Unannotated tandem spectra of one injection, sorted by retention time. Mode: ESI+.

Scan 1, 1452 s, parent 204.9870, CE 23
strong (>30%): 204.987
medium (5-30%): 104.119

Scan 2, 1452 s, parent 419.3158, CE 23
strong (>30%): 350.894 104.004 358.302 65.093 165.140 53.006 287.078 163.874 122.961 66.081

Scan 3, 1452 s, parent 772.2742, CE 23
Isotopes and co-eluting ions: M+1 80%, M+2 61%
strong (>30%): 80.948 202.066 225.042 277.894 433.292 186.903 737.529 272.168 246.950 86.894

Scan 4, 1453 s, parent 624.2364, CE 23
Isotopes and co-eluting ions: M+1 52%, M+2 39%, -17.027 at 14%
strong (>30%): 199.508 83.727 468.804 110.837 237.335 157.859 169.558 155.709 296.706 66.790 87.609 90.258 80.520

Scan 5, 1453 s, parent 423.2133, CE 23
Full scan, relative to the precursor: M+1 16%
strong (>30%): 423.213
medium (5-30%): 137.016 214.139 390.655 128.843 317.966 88.886 108.084 62.063 278.920

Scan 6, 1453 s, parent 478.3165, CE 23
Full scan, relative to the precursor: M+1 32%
strong (>30%): 189.120 260.151 465.548 62.900

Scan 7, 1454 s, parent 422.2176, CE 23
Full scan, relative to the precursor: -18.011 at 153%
strong (>30%): 335.885 63.921 245.082 371.848

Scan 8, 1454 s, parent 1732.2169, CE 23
strong (>30%): 1287.525 242.130 329.613 163.154 162.959 204.648 617.324

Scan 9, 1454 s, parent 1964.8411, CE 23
strong (>30%): 203.085 1178.086 195.873 1148.036 257.832 382.538

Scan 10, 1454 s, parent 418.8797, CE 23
strong (>30%): 205.645 52.095 286.534 128.505 76.669 82.325 119.957 96.045 201.462 58.672 156.434 179.486

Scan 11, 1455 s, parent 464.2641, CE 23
strong (>30%): 192.439 218.536 95.924 149.143 58.175

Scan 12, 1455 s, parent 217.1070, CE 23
strong (>30%): 217.107 155.070 101.029
medium (5-30%): 60.898 129.033

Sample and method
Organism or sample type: Homo sapiens
Mass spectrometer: Thermo Orbitrap Exploris 240
Time: 24 hours post infection
Strain: HFF-hTERT fibroblasts
Material: cultured fibroblast cells
Treatment: mock infection
Sample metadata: chromatography: Reversed phase; Phenomenex Kinetex C18 (100 x 2.1mm,2.6um); infection status: Uninfected
Data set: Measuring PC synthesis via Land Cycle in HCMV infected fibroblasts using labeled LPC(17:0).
